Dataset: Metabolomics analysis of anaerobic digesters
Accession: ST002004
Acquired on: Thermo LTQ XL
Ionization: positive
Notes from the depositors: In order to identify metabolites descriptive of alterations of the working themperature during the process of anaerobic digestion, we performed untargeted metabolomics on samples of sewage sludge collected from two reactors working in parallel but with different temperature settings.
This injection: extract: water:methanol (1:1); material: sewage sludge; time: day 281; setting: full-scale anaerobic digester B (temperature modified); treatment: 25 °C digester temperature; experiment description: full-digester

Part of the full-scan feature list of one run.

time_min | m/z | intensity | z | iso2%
12.52 | 65.012 | 1.3e4 | - | -
12.52 | 158.912 | 9.2e3 | - | -
12.53 | 331.081 | 1.7e4 | - | -
12.53 | 611.171 | 1.1e4 | - | -
12.54 | 286.123 | 3.2e4 | - | -
12.56 | 165.109 | 5.6e4 | - | -
12.56 | 146.093 | 1.3e4 | - | -
12.57 | 96.921 | 4.4e4 | - | -
12.57 | 308.089 | 3.7e4 | - | -
12.57 | 219.097 | 2.1e4 | - | -
12.57 | 324.061 | 1.5e4 | - | -
12.57 | 551.354 | 1.4e4 | - | -
12.57 | 164.103 | 1.3e4 | - | -
12.59 | 450.648 | 5.5e4 | - | -
12.59 | 268.097 | 4.2e4 | 1 | -
12.59 | 164.106 | 2.6e4 | - | -
12.59 | 346.162 | 1.8e4 | - | -
12.59 | 567.328 | 1.5e4 | - | -
12.60 | 124.086 | 9.1e3 | - | -
12.62 | 326.067 | 6.9e4 | - | -
12.62 | 80.947 | 3.4e4 | - | -
12.62 | 593.703 | 1.2e4 | - | -
12.63 | 368.051 | 1.3e4 | - | -
12.65 | 344.167 | 2.8e5 | - | -
12.65 | 74.096 | 7.4e4 | - | -
12.65 | 288.117 | 2.4e4 | - | -
12.65 | 82.026 | 2.2e4 | - | -
12.65 | 77.071 | 1.7e4 | - | -
12.65 | 610.179 | 1.4e4 | - | -
12.65 | 164.103 | 1.4e4 | - | -
12.65 | 124.095 | 1.1e4 | - | -
12.65 | 285.973 | 9.8e3 | - | -
12.68 | 451.646 | 2.0e4 | - | -
12.68 | 338.967 | 1.4e4 | - | -
12.69 | 212.086 | 3.3e4 | - | -
12.69 | 112.895 | 2.3e4 | - | -
12.69 | 384.025 | 1.0e4 | - | -
12.71 | 88.075 | 7.9e4 | - | -
12.71 | 80.993 | 1.4e4 | - | -
12.71 | 90.091 | 1.2e4 | - | -
12.72 | 288.202 | 4.0e4 | - | -
12.72 | 449.216 | 2.7e4 | - | -
12.72 | 286.098 | 1.8e4 | - | -
12.72 | 194.636 | 8.0e3 | - | -
12.74 | 386.073 | 2.4e4 | - | -
12.74 | 258.109 | 1.8e4 | - | -
12.75 | 104.107 | 1.3e5 | - | -
12.75 | 165.109 | 8.2e4 | - | -
12.78 | 286.106 | 3.7e4 | - | -
12.78 | 80.947 | 2.7e4 | - | -
12.78 | 310.184 | 7.9e3 | - | -
12.80 | 308.088 | 1.9e4 | - | -
12.80 | 310.099 | 1.8e4 | - | -
12.81 | 204.141 | 2.6e4 | - | -
12.81 | 79.990 | 1.4e4 | - | -
12.81 | 205.082 | 1.1e4 | - | -
12.81 | 142.938 | 8.7e3 | - | -
12.82 | 325.073 | 7.9e4 | - | -
12.82 | 324.077 | 1.6e4 | - | -
12.82 | 402.047 | 1.4e4 | - | -
12.82 | 243.287 | 1.0e4 | - | -
12.82 | 168.122 | 9.5e3 | - | -
12.84 | 364.091 | 3.5e4 | - | -
12.84 | 64.017 | 2.9e4 | - | -
12.84 | 268.103 | 2.8e4 | - | -
12.84 | 164.116 | 1.2e4 | - | -
12.84 | 594.207 | 1.2e4 | - | -
12.85 | 165.109 | 8.9e4 | - | -
12.85 | 170.128 | 3.3e4 | - | -
12.85 | 346.163 | 1.3e4 | - | -
12.87 | 80.947 | 2.6e4 | - | -
12.87 | 610.178 | 1.2e4 | - | -
12.88 | 305.157 | 1.4e4 | - | -
12.90 | 82.026 | 2.3e4 | - | -
12.90 | 146.093 | 1.5e4 | - | -
12.90 | 391.285 | 1.4e4 | - | -
12.90 | 451.149 | 1.3e4 | - | -
12.91 | 326.067 | 6.5e4 | - | -
12.91 | 268.098 | 4.3e4 | - | -
12.91 | 114.091 | 1.4e4 | - | -
12.91 | 459.633 | 1.0e4 | - | -
12.91 | 164.049 | 9.9e3 | - | -
12.91 | 148.060 | 8.8e3 | - | -
12.91 | 601.188 | 8.7e3 | - | -
12.93 | 123.091 | 1.7e5 | - | -
12.93 | 165.109 | 1.0e5 | - | -
12.93 | 240.999 | 3.6e4 | - | -
12.93 | 164.106 | 3.4e4 | - | -
12.93 | 176.139 | 2.0e4 | - | -
12.93 | 325.049 | 1.5e4 | - | -
12.94 | 88.075 | 8.9e4 | - | -
12.96 | 459.136 | 1.7e4 | - | -
12.96 | 345.165 | 1.0e4 | - | -
12.97 | 308.102 | 2.2e4 | - | -
12.99 | 164.117 | 1.2e4 | - | -
12.99 | 158.984 | 7.9e3 | - | -
13.02 | 165.109 | 1.2e5 | 1 | -
13.03 | 79.990 | 2.3e4 | - | -
13.03 | 118.086 | 2.0e4 | - | -
13.03 | 77.071 | 1.4e4 | - | -
13.03 | 370.295 | 9.9e3 | - | -
13.03 | 217.104 | 9.2e3 | - | -
13.05 | 90.091 | 8.8e3 | - | -
13.06 | 325.072 | 6.4e4 | - | -
13.06 | 306.263 | 8.6e3 | - | -
13.08 | 507.328 | 3.1e4 | - | -
13.08 | 164.103 | 1.5e4 | - | -
13.08 | 199.180 | 8.8e3 | - | -
13.09 | 79.988 | 1.6e4 | - | -
13.09 | 150.094 | 1.4e4 | - | -
13.09 | 451.647 | 9.3e3 | - | -
13.11 | 123.091 | 2.2e5 | - | -
13.11 | 164.106 | 4.0e4 | - | -
13.11 | 286.098 | 1.4e4 | - | -
13.11 | 82.944 | 9.5e3 | - | -
13.12 | 101.070 | 4.4e4 | - | -
13.12 | 114.091 | 1.4e4 | - | -
13.12 | 207.159 | 1.2e4 | - | -
13.12 | 508.330 | 1.0e4 | - | -
13.14 | 463.301 | 4.4e4 | - | -
13.14 | 286.120 | 3.5e4 | - | -
13.14 | 286.107 | 3.2e4 | - | -
13.14 | 286.123 | 2.2e4 | - | -
13.14 | 391.283 | 1.4e4 | - | -
13.14 | 200.026 | 1.2e4 | - | -
13.14 | 151.096 | 1.1e4 | - | -
13.14 | 66.149 | 1.1e4 | - | -
13.14 | 375.250 | 1.1e4 | - | -
13.15 | 286.107 | 3.9e4 | - | -
13.15 | 118.086 | 3.2e4 | - | -
13.15 | 308.089 | 2.1e4 | - | -
13.15 | 194.639 | 8.5e3 | - | -
13.17 | 80.947 | 2.3e4 | - | -
13.18 | 164.117 | 1.7e4 | - | -
13.18 | 164.120 | 9.7e3 | - | -
13.19 | 455.346 | 8.7e3 | - | -
13.21 | 551.354 | 1.2e4 | - | -
13.21 | 286.098 | 1.0e4 | - | -
13.21 | 269.100 | 8.8e3 | - | -
13.22 | 192.141 | 1.0e5 | - | -
13.22 | 212.086 | 2.5e4 | - | -
13.22 | 112.895 | 2.2e4 | - | -
13.24 | 82.026 | 1.7e4 | - | -
13.25 | 502.372 | 1.3e4 | - | -
13.25 | 305.156 | 1.1e4 | - | -
13.25 | 164.079 | 1.1e4 | - | -
13.25 | 327.071 | 8.0e3 | - | -
13.27 | 80.947 | 1.7e4 | - | -
13.27 | 138.938 | 1.7e4 | - | -
13.27 | 80.993 | 1.3e4 | - | -
13.27 | 594.205 | 1.2e4 | - | -
13.27 | 164.140 | 1.2e4 | - | -
13.27 | 217.104 | 1.0e4 | - | -
13.27 | 306.263 | 8.4e3 | - | -
13.28 | 288.117 | 2.1e4 | - | -
13.28 | 112.896 | 1.6e4 | - | -
13.28 | 105.995 | 8.6e3 | - | -
13.30 | 123.091 | 2.5e5 | - | -
13.30 | 345.170 | 1.5e4 | - | -
13.31 | 261.130 | 1.2e4 | - | -
13.33 | 198.950 | 1.0e4 | - | -
13.34 | 165.013 | 5.6e4 | - | -
13.36 | 118.086 | 2.4e4 | - | -
13.36 | 324.062 | 1.1e4 | - | -
13.36 | 286.099 | 1.1e4 | - | -
13.36 | 183.047 | 9.2e3 | - | -
13.37 | 140.001 | 1.1e5 | - | -
13.37 | 81.987 | 5.3e4 | - | -
13.40 | 123.091 | 2.9e5 | - | -
13.40 | 326.067 | 4.8e4 | - | -
13.40 | 222.152 | 1.3e4 | - | -
13.40 | 98.975 | 1.2e4 | - | -
13.42 | 419.276 | 4.1e4 | 1 | -
13.42 | 325.049 | 8.4e3 | - | -
13.43 | 243.287 | 7.9e3 | - | -
13.45 | 165.109 | 2.1e5 | - | -
13.45 | 455.347 | 1.0e4 | - | -
13.45 | 551.354 | 9.7e3 | - | -
13.46 | 286.107 | 2.6e4 | - | -
13.46 | 80.993 | 1.9e4 | - | -
13.48 | 246.206 | 1.7e4 | - | -
13.48 | 158.983 | 1.2e4 | - | -
13.48 | 124.086 | 8.8e3 | - | -
13.48 | 193.142 | 8.3e3 | - | -
13.49 | 164.103 | 2.2e4 | - | -
13.49 | 166.113 | 1.5e4 | - | -
13.49 | 288.121 | 8.7e3 | - | -
13.51 | 123.091 | 3.1e5 | - | -
13.51 | 74.096 | 1.3e5 | - | -
13.51 | 114.893 | 7.9e3 | - | -
13.52 | 158.996 | 8.2e4 | - | -
13.52 | 178.125 | 6.1e4 | - | -
13.54 | 81.987 | 5.7e4 | - | -
13.54 | 242.087 | 1.8e4 | - | -
13.54 | 168.122 | 1.1e4 | - | -
13.57 | 131.117 | 7.9e4 | - | -
13.57 | 279.159 | 2.3e4 | - | -
13.57 | 200.017 | 2.0e4 | - | -
13.58 | 180.978 | 3.7e5 | 1 | -
13.58 | 268.098 | 3.2e4 | - | -
